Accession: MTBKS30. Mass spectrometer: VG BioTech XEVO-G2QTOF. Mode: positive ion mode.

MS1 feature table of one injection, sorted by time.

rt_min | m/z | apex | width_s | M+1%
13.00 | 213.884 | 1.2e2 | 5 | -
13.00 | 155.984 | 1.2e2 | 6 | -
13.01 | 98.512 | 3.8e2 | 5 | -
13.01 | 149.985 | 2.0e2 | 7 | -
13.02 | 110.521 | 4.8e2 | 13 | -
13.02 | 111.969 | 1.4e2 | 6 | -
13.03 | 113.017 | 2.0e2 | 9 | -
13.03 | 108.960 | 1.5e2 | 11 | -
13.04 | 169.964 | 4.7e2 | 3 | 23
13.04 | 109.022 | 2.1e2 | 16 | -
13.04 | 219.925 | 1.9e2 | 7 | -
13.04 | 137.987 | 1.6e2 | 9 | -
13.04 | 145.932 | 1.4e2 | 5 | -
13.05 | 102.013 | 2.9e2 | 14 | -
13.05 | 125.965 | 2.5e2 | 12 | -
13.05 | 149.989 | 1.5e2 | 10 | -
13.05 | 143.953 | 1.1e2 | 7 | -
13.08 | 98.512 | 4.5e2 | 7 | -
13.08 | 202.953 | 3.4e2 | 7 | -
13.08 | 172.956 | 2.3e2 | 13 | -
13.08 | 144.983 | 2.2e2 | 5 | -
13.08 | 90.005 | 2.2e2 | 6 | -
13.08 | 258.887 | 1.7e2 | 7 | -
13.10 | 202.950 | 5.5e2 | 12 | -
13.10 | 169.962 | 2.9e2 | 3 | -
13.10 | 183.985 | 2.6e2 | 12 | -
13.10 | 193.927 | 2.0e2 | 13 | -
13.10 | 147.966 | 1.2e2 | 6 | -
13.10 | 140.957 | 1.1e2 | 9 | -
13.11 | 115.965 | 1.5e2 | 14 | -
13.11 | 90.009 | 1.4e2 | 2 | -
13.12 | 130.010 | 2.1e2 | 7 | -
13.12 | 223.986 | 1.9e2 | 3 | -
13.12 | 137.964 | 1.8e2 | 19 | -
13.12 | 201.960 | 1.3e2 | 3 | -
13.13 | 141.980 | 2.1e2 | 4 | -
13.13 | 143.963 | 2.0e2 | 4 | -
13.14 | 199.989 | 4.1e2 | 8 | -
13.14 | 208.945 | 1.6e2 | 3 | -
13.14 | 114.971 | 1.3e2 | 9 | -
13.15 | 159.967 | 4.6e2 | 8 | -
13.15 | 137.990 | 1.3e2 | 9 | -
13.15 | 223.994 | 1.2e2 | 6 | -
13.16 | 185.962 | 1.4e2 | 3 | -
13.16 | 184.964 | 1.2e2 | 5 | -
13.16 | 180.993 | 1.2e2 | 7 | -
13.17 | 139.988 | 1.9e2 | 10 | -
13.17 | 282.914 | 1.4e2 | 8 | -
13.18 | 241.881 | 3.4e2 | 6 | -
13.18 | 139.965 | 3.3e2 | 5 | -
13.18 | 112.954 | 2.4e2 | 2 | -
13.19 | 96.961 | 3.0e2 | 10 | -
13.19 | 131.929 | 1.3e2 | 5 | -
13.22 | 154.966 | 5.0e2 | 14 | -
13.22 | 145.928 | 2.0e2 | 5 | -
13.22 | 172.959 | 1.8e2 | 8 | -
13.22 | 125.961 | 1.2e2 | 6 | -
13.23 | 142.961 | 2.7e2 | 18 | -
13.23 | 149.932 | 1.3e2 | 4 | -
13.23 | 155.968 | 1.2e2 | 10 | -
13.24 | 202.956 | 1.5e2 | 5 | -
13.25 | 128.969 | 1.7e2 | 8 | -
13.25 | 275.892 | 1.5e2 | 15 | -
13.26 | 184.961 | 1.9e2 | 6 | -
13.26 | 210.922 | 1.4e2 | 6 | -
13.26 | 112.957 | 1.3e2 | 2 | -
13.26 | 187.954 | 1.1e2 | 5 | -
13.27 | 97.971 | 2.1e2 | 7 | -
13.27 | 142.966 | 1.9e2 | 2 | -
13.27 | 131.968 | 1.5e2 | 5 | -
13.27 | 199.990 | 3.1e2 | 8 | -
13.27 | 208.943 | 1.5e2 | 5 | -
13.27 | 140.951 | 1.2e2 | 12 | -
13.28 | 156.966 | 4.0e2 | 19 | -
13.28 | 202.951 | 2.8e2 | 6 | -
13.28 | 258.887 | 2.1e2 | 13 | -
13.28 | 137.960 | 1.4e2 | 6 | -
13.29 | 102.013 | 1.7e2 | 8 | -
13.29 | 141.980 | 1.2e2 | 3 | -
13.30 | 145.954 | 1.7e2 | 7 | -
13.30 | 183.991 | 1.4e2 | 6 | -
13.30 | 163.943 | 1.2e2 | 4 | -
13.31 | 128.971 | 1.7e2 | 5 | -
13.32 | 114.972 | 1.3e2 | 7 | -
13.33 | 139.962 | 4.5e2 | 13 | -
13.33 | 111.967 | 1.3e2 | 8 | -
13.33 | 110.520 | 1.2e2 | 5 | -
13.33 | 126.955 | 1.2e2 | 6 | -
13.36 | 275.885 | 1.5e2 | 8 | -
13.36 | 180.988 | 1.3e2 | 4 | -
13.37 | 171.994 | 5.2e2 | 7 | -
13.37 | 193.925 | 1.3e2 | 6 | -
13.38 | 208.944 | 1.4e2 | 5 | -
13.38 | 276.899 | 1.2e2 | 4 | -
13.39 | 131.966 | 1.7e2 | 4 | -
13.39 | 184.991 | 1.7e2 | 7 | -
13.40 | 182.956 | 2.1e2 | 4 | -
13.41 | 135.942 | 3.7e2 | 8 | -
13.41 | 171.989 | 2.8e2 | 3 | -
13.41 | 111.017 | 1.7e2 | 3 | -
13.41 | 147.930 | 1.3e2 | 8 | -
13.41 | 263.868 | 1.1e2 | 7 | -
13.42 | 241.882 | 2.1e2 | 7 | -
13.42 | 146.937 | 1.4e2 | 2 | -
13.42 | 149.929 | 1.3e2 | 3 | -
13.43 | 89.507 | 2.4e2 | 3 | -
13.43 | 187.963 | 1.3e2 | 3 | -
13.44 | 96.958 | 3.5e2 | 11 | -
13.44 | 128.968 | 1.5e2 | 8 | -
13.44 | 258.882 | 1.3e2 | 5 | -
13.45 | 145.949 | 1.8e2 | 2 | -
13.45 | 131.932 | 1.6e2 | 4 | -
13.46 | 117.935 | 3.5e2 | 8 | -
13.46 | 275.881 | 1.7e2 | 5 | -
13.46 | 140.994 | 1.5e2 | 7 | -
13.47 | 114.967 | 1.3e2 | 6 | -
13.50 | 186.979 | 1.4e2 | 8 | -
13.50 | 107.952 | 2.2e2 | 7 | -
13.50 | 145.955 | 1.8e2 | 3 | -
13.50 | 258.893 | 1.8e2 | 4 | -
13.51 | 142.963 | 3.9e2 | 2 | -
13.51 | 158.006 | 2.7e2 | 5 | -
13.52 | 183.987 | 1.2e2 | 3 | -
13.53 | 156.969 | 2.0e2 | 6 | -
13.53 | 169.965 | 1.8e2 | 3 | -
13.53 | 146.934 | 1.8e2 | 2 | -
13.53 | 195.993 | 1.2e2 | 2 | -
13.53 | 182.960 | 3.3e2 | 5 | -
13.53 | 246.858 | 1.3e2 | 4 | -
13.53 | 186.974 | 1.2e2 | 5 | -
13.54 | 143.958 | 5.5e2 | 10 | -
13.54 | 187.963 | 1.3e2 | 3 | -
13.54 | 148.976 | 1.1e2 | 2 | -
13.54 | 89.938 | 1.1e2 | 2 | -
13.55 | 140.997 | 1.7e2 | 4 | -
13.55 | 164.941 | 1.9e2 | 2 | -
13.55 | 137.964 | 1.4e2 | 2 | -
13.55 | 106.991 | 1.2e2 | 2 | -
13.57 | 96.961 | 3.3e2 | 9 | -
13.57 | 136.948 | 1.8e2 | 3 | -
13.57 | 169.974 | 1.6e2 | 4 | -
13.57 | 161.969 | 1.3e2 | 4 | -
13.57 | 202.950 | 1.2e2 | 3 | -
13.57 | 100.928 | 1.4e2 | 1 | -
13.57 | 275.883 | 1.4e2 | 2 | -
13.58 | 163.939 | 4.8e2 | 16 | -
13.58 | 154.991 | 2.3e2 | 2 | -
13.58 | 125.965 | 1.3e2 | 3 | -
13.58 | 118.939 | 5.5e2 | 2 | -
13.59 | 182.955 | 2.1e2 | 2 | -
13.59 | 187.966 | 1.6e2 | 6 | -
13.59 | 171.990 | 1.5e2 | 4 | -
13.59 | 171.997 | 2.2e2 | 4 | -
13.59 | 154.972 | 1.7e2 | 4 | -
13.60 | 106.994 | 1.3e2 | 2 | -
13.60 | 140.968 | 1.2e2 | 2 | -
13.61 | 241.887 | 2.0e2 | 2 | -
13.61 | 172.978 | 1.2e2 | 3 | -
13.61 | 89.506 | 1.1e2 | 1 | -
13.61 | 137.963 | 1.2e2 | 3 | -
13.62 | 154.964 | 2.0e2 | 7 | -
13.62 | 183.991 | 1.5e2 | 4 | -
13.62 | 199.985 | 1.4e2 | 4 | -
13.62 | 106.990 | 1.2e2 | 2 | -
13.62 | 128.973 | 1.1e2 | 4 | -
13.64 | 142.960 | 5.7e2 | 11 | -
13.64 | 161.972 | 1.8e2 | 5 | -
13.64 | 96.963 | 1.4e2 | 5 | -
13.64 | 193.916 | 1.3e2 | 3 | -
13.64 | 258.882 | 1.2e2 | 6 | -
13.65 | 107.949 | 2.8e2 | 7 | -
13.65 | 164.946 | 1.6e2 | 5 | -
13.65 | 139.987 | 1.2e2 | 4 | -
13.66 | 171.993 | 2.5e2 | 3 | -
13.66 | 107.953 | 1.5e2 | 5 | -
13.66 | 235.865 | 1.2e2 | 4 | -
13.66 | 172.975 | 1.1e2 | 3 | -
13.66 | 145.929 | 4.2e2 | 7 | -
13.67 | 145.953 | 1.8e2 | 5 | -
13.68 | 136.953 | 3.3e2 | 4 | -
13.68 | 182.957 | 1.4e2 | 2 | -
13.68 | 147.930 | 1.4e2 | 10 | -
13.69 | 139.962 | 5.5e2 | 25 | -
13.69 | 117.936 | 3.1e2 | 1 | -
13.69 | 154.969 | 1.6e2 | 4 | -
13.69 | 156.968 | 1.6e2 | 8 | -
13.70 | 164.949 | 1.6e2 | 4 | -
13.70 | 161.966 | 1.1e2 | 8 | -
13.71 | 130.007 | 3.0e2 | 3 | -
13.71 | 158.005 | 2.7e2 | 3 | -
13.71 | 171.147 | 1.2e2 | 2 | -
13.71 | 193.934 | 1.7e2 | 1 | -
13.71 | 89.939 | 1.1e2 | 3 | -
13.72 | 106.992 | 1.6e2 | 5 | -
13.72 | 186.982 | 2.0e2 | 4 | -
13.72 | 128.974 | 1.3e2 | 3 | -
13.73 | 241.884 | 1.3e2 | 2 | -
13.73 | 111.968 | 1.3e2 | 2 | -
13.73 | 158.002 | 2.7e2 | 8 | -
13.75 | 187.960 | 1.4e2 | 12 | -
